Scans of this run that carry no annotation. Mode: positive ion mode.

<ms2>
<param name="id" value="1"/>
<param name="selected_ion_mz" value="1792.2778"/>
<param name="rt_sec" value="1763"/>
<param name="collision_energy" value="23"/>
<peak_mz>170.1526 202.0777 304.9674 364.1375 531.0040 589.1080 671.2969 674.9061 680.1851 707.0179 1088.9128 1516.8046</peak_mz>
<rel_int>174 1000 171 202 186 223 204 235 225 175 272 230</rel_int>
</ms2>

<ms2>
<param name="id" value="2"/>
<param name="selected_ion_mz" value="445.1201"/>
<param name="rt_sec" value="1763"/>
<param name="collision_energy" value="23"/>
<peak_mz>61.9670 67.9757 68.0270 202.0779 361.2778 379.3745</peak_mz>
<rel_int>190 186 201 1000 233 189</rel_int>
</ms2>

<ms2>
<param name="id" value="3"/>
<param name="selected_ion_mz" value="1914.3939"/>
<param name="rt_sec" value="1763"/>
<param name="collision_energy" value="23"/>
<peak_mz>165.6205 202.0780 237.6613 263.7328 269.6917 287.0583 580.9908 633.1003 1572.4532</peak_mz>
<rel_int>352 1000 329 347 310 303 298 337 384</rel_int>
</ms2>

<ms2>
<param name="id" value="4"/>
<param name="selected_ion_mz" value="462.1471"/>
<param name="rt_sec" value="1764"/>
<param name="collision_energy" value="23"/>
<peak_mz>67.9398 79.0232 202.0777 232.0059 248.9250 355.2690</peak_mz>
<rel_int>201 237 1000 221 191 246</rel_int>
</ms2>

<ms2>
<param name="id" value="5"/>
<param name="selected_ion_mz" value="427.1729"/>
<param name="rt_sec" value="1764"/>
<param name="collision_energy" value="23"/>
<peak_mz>59.0385 111.8464 202.0779 241.1078 255.9733 391.0277 411.7654 416.7152 427.1706</peak_mz>
<rel_int>190 176 1000 223 204 184 195 183 996</rel_int>
</ms2>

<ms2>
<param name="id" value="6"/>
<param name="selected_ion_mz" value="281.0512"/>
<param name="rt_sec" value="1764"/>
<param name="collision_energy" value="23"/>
<peak_mz>83.0461 140.0460 202.0775 281.0519</peak_mz>
<rel_int>197 224 1000 290</rel_int>
</ms2>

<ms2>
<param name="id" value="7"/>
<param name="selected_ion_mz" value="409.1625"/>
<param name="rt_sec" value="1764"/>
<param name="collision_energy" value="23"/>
<peak_mz>136.1791 202.0775 232.7891 260.9010 358.8047 374.2311 409.1629</peak_mz>
<rel_int>176 1000 213 214 189 175 661</rel_int>
</ms2>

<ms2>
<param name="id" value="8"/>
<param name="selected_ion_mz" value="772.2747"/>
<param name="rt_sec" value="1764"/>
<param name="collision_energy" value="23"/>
<peak_mz>80.9479 156.8142 199.9727 202.0780 285.2578 318.0046 555.0336 674.7350</peak_mz>
<rel_int>425 266 336 1000 304 325 320 388</rel_int>
</ms2>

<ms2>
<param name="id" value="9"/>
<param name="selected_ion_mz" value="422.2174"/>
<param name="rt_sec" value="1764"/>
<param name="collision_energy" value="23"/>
<peak_mz>59.0041 95.9677 103.9751 104.9159 157.8366 180.8570 184.1798 202.0781 203.0826 305.2782 322.0888 399.9363</peak_mz>
<rel_int>263 294 248 263 242 244 243 1000 251 254 281 263</rel_int>
</ms2>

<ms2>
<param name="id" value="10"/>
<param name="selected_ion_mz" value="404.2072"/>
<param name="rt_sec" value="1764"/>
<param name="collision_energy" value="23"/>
<peak_mz>127.9006 154.9038 202.0779 203.0845 220.1144 295.6896 329.3156 338.9531</peak_mz>
<rel_int>200 214 1000 279 173 191 222 190</rel_int>
</ms2>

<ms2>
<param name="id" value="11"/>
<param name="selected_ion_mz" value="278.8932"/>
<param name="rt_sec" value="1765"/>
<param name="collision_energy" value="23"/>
<peak_mz>52.9639 62.0907 79.0762 80.0905 113.8969 202.0779 242.2669</peak_mz>
<rel_int>179 193 173 186 209 1000 191</rel_int>
</ms2>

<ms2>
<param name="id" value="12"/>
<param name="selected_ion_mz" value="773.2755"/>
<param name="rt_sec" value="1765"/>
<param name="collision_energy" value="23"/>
<peak_mz>88.9784 105.0683 134.8353 169.0229 202.0776 204.0048 221.0846 459.6521</peak_mz>
<rel_int>239 207 192 206 1000 192 238 207</rel_int>
</ms2>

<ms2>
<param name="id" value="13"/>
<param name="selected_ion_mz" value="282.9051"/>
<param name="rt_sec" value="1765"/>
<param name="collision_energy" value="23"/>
<peak_mz>56.0046 66.0089 127.8943 140.0113 144.1196 151.9727 202.0779 204.0737 227.2363</peak_mz>
<rel_int>250 247 220 210 222 275 1000 288 225</rel_int>
</ms2>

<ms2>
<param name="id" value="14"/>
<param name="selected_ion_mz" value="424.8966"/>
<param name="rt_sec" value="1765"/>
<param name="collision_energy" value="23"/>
<peak_mz>59.9602 125.1386 202.0780 387.4647</peak_mz>
<rel_int>209 209 1000 231</rel_int>
</ms2>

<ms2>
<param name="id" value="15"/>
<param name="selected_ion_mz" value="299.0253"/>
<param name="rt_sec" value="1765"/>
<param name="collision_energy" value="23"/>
<peak_mz>69.8965 69.9377 81.0097 105.9978 193.8668 195.9062 202.0779 217.0731 272.9977</peak_mz>
<rel_int>255 257 222 296 258 238 1000 239 249</rel_int>
</ms2>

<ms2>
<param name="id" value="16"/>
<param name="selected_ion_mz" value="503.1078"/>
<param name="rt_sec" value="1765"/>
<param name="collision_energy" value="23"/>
<peak_mz>101.9210 116.1016 129.8566 130.1538 149.0449 202.0781 256.2376 281.0519 282.9098 299.0617 375.3034 415.0367 494.9229</peak_mz>
<rel_int>229 206 188 191 556 685 203 205 254 1000 202 750 209</rel_int>
</ms2>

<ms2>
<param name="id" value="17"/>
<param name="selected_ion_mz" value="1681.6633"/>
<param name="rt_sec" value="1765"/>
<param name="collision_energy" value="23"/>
<peak_mz>165.5247 202.0778 266.3326 269.5107 275.2777 340.7624 478.6063 782.8983 795.2838 845.8885 1459.9498</peak_mz>
<rel_int>356 1000 295 277 347 337 300 353 340 325 343</rel_int>
</ms2>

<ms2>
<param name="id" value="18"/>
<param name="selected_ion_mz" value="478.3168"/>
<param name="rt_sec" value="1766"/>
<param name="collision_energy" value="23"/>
<peak_mz>51.0200 182.9389 192.1659 202.0778</peak_mz>
<rel_int>282 269 296 1000</rel_int>
</ms2>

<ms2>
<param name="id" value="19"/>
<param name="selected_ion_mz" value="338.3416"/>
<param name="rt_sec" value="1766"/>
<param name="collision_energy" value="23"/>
<peak_mz>197.8622 202.0776 217.1450 276.9916 338.3413</peak_mz>
<rel_int>259 1000 264 253 744</rel_int>
</ms2>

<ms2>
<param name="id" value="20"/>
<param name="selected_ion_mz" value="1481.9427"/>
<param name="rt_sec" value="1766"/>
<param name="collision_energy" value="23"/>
<peak_mz>202.0782 245.7354 293.9846 326.8201 371.1992 463.6831 471.2913 490.8216 516.5680 540.7516 547.6807 897.6096 1045.8777 1232.8730 1336.8801</peak_mz>
<rel_int>1000 269 319 308 303 282 338 326 309 276 284 299 349 375 289</rel_int>
</ms2>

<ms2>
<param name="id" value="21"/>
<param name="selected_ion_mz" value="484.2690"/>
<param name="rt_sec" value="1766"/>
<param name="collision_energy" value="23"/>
<peak_mz>57.9355 70.0567 147.0974 202.0779 351.0255 351.0630 433.0582</peak_mz>
<rel_int>174 201 176 1000 203 168 186</rel_int>
</ms2>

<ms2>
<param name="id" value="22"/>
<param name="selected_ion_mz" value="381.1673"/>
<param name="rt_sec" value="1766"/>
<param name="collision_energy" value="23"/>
<peak_mz>71.0755 105.0707 202.0775 365.0844 381.1670</peak_mz>
<rel_int>65 49 252 60 1000</rel_int>
</ms2>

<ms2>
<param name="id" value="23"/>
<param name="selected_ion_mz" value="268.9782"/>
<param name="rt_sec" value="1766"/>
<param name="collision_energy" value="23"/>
<peak_mz>78.9074 173.9397 202.0779 203.0811</peak_mz>
<rel_int>244 242 1000 302</rel_int>
</ms2>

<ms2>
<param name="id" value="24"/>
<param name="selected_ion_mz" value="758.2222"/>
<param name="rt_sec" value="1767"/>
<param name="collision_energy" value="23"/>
<peak_mz>144.1092 149.0450 153.9664 167.0555 202.0780 221.0844 225.0431 239.0954 265.8823 272.0333 281.0509 295.1035 299.0616 319.8038 341.0177 355.0694 359.0273 415.0366 429.0882 475.0060 503.1070 551.6508 758.2188</peak_mz>
<rel_int>44 84 46 152 191 137 58 194 51 53 320 76 1000 57 109 331 297 452 609 49 607 48 89</rel_int>
</ms2>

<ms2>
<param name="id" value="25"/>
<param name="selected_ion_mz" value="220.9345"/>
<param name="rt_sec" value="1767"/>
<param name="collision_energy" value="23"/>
<peak_mz>49.9330 90.9765 183.0273 188.0718 192.0627 202.0779 211.1241</peak_mz>
<rel_int>152 1000 170 164 167 901 170</rel_int>
</ms2>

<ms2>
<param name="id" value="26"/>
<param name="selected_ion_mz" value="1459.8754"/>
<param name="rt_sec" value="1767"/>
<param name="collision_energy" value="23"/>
<peak_mz>170.8546 202.0778 209.1869 407.1824 488.2217 563.3350 639.0400 654.8169 730.2989 962.7401 1153.0713</peak_mz>
<rel_int>272 1000 258 314 266 323 283 273 258 308 393</rel_int>
</ms2>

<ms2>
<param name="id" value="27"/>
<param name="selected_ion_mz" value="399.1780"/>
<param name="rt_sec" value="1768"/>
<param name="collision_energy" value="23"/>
<peak_mz>51.9859 202.0776 386.4222 399.1776</peak_mz>
<rel_int>28 117 27 1000</rel_int>
</ms2>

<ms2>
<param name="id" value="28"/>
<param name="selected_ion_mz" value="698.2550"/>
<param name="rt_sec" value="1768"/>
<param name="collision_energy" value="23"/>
<peak_mz>153.9723 202.0781 203.0848 221.0842 295.1037 369.1227 528.5066</peak_mz>
<rel_int>265 1000 302 343 329 436 272</rel_int>
</ms2>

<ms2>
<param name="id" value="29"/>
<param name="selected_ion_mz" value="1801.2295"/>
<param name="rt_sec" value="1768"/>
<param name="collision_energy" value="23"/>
<peak_mz>179.7563 181.0995 202.0782 260.4058 452.9434 966.9897 1304.1827 1672.8561</peak_mz>
<rel_int>266 248 1000 247 293 288 304 265</rel_int>
</ms2>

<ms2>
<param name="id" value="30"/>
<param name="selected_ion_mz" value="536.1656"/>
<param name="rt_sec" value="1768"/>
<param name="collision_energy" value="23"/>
<peak_mz>81.0373 101.9523 196.1651 202.0779 256.7196 281.0511 284.0647 299.0615 312.1999 382.8184 415.0363 503.1066</peak_mz>
<rel_int>178 178 184 859 193 327 188 1000 213 188 559 212</rel_int>
</ms2>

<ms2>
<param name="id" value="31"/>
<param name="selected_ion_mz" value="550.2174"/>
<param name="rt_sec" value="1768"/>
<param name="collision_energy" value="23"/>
<peak_mz>62.9736 133.9967 144.1510 159.0750 202.0778 235.7500 254.0628 279.7878 314.1486 322.0114 335.0819 347.0424 357.3896</peak_mz>
<rel_int>182 187 170 176 1000 185 171 161 169 160 180 190 154</rel_int>
</ms2>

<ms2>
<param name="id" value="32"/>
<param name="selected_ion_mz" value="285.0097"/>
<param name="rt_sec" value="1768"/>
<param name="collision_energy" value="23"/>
<peak_mz>76.0825 124.0918 138.9728 202.0778</peak_mz>
<rel_int>181 150 150 1000</rel_int>
</ms2>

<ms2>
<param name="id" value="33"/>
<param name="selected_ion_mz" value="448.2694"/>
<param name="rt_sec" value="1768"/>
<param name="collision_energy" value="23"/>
<peak_mz>53.9767 175.8300 202.0778 218.9678 267.9929 415.6859 442.2441</peak_mz>
<rel_int>243 257 1000 286 269 254 285</rel_int>
</ms2>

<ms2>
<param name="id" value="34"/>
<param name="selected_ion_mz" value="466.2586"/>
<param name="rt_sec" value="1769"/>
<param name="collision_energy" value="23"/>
<peak_mz>98.0942 116.1466 166.8232 202.0777 203.0821 379.8088 438.7623</peak_mz>
<rel_int>303 269 247 1000 362 248 236</rel_int>
</ms2>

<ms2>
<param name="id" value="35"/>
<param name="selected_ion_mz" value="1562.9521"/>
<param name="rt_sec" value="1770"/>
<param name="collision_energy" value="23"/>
<peak_mz>155.4580 168.5751 202.0778 287.8177 361.3936 372.1450 381.4390 400.6096 705.2380 769.8311 777.0579 1023.9381 1249.4478</peak_mz>
<rel_int>267 294 1000 324 323 317 319 302 307 287 380 310 345</rel_int>
</ms2>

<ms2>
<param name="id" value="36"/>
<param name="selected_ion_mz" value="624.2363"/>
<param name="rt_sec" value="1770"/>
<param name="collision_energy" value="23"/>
<peak_mz>97.0450 99.9269 102.9804 121.1089 164.1345 202.0780 206.8420 239.0949 295.1021 303.8302</peak_mz>
<rel_int>205 173 183 183 185 1000 211 229 299 190</rel_int>
</ms2>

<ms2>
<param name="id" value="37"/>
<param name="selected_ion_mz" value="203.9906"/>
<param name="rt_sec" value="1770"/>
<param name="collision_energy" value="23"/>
<peak_mz>54.0699 65.0580 88.9781 188.1012 202.0772 203.9908</peak_mz>
<rel_int>127 155 209 137 857 1000</rel_int>
</ms2>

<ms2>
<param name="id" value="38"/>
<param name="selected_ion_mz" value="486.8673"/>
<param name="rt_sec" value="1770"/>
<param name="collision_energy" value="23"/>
<peak_mz>202.0782 298.1381 304.7349 352.4137 400.0451 467.8773</peak_mz>
<rel_int>1000 220 183 213 219 199</rel_int>
</ms2>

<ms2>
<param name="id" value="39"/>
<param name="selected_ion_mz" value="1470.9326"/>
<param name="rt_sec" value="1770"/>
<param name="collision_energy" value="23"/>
<peak_mz>202.0780 245.0179 377.9765 435.8907 497.6513 643.4496 798.9843 925.1111 995.9750 1043.9967</peak_mz>
<rel_int>1000 214 245 234 252 251 219 259 246 244</rel_int>
</ms2>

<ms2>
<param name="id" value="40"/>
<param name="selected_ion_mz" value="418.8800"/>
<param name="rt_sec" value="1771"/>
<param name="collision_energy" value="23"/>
<peak_mz>105.0890 202.0779 223.9679 247.8842 248.2641</peak_mz>
<rel_int>200 1000 213 196 192</rel_int>
</ms2>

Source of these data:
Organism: Homo sapiens
Instrument: Thermo Orbitrap Exploris 240
Material: cultured fibroblast cells
Treatment: HCMV infection (TB40/E-GFP)
Time: 24 hours post infection
Strain: HFF-hTERT fibroblasts
Sample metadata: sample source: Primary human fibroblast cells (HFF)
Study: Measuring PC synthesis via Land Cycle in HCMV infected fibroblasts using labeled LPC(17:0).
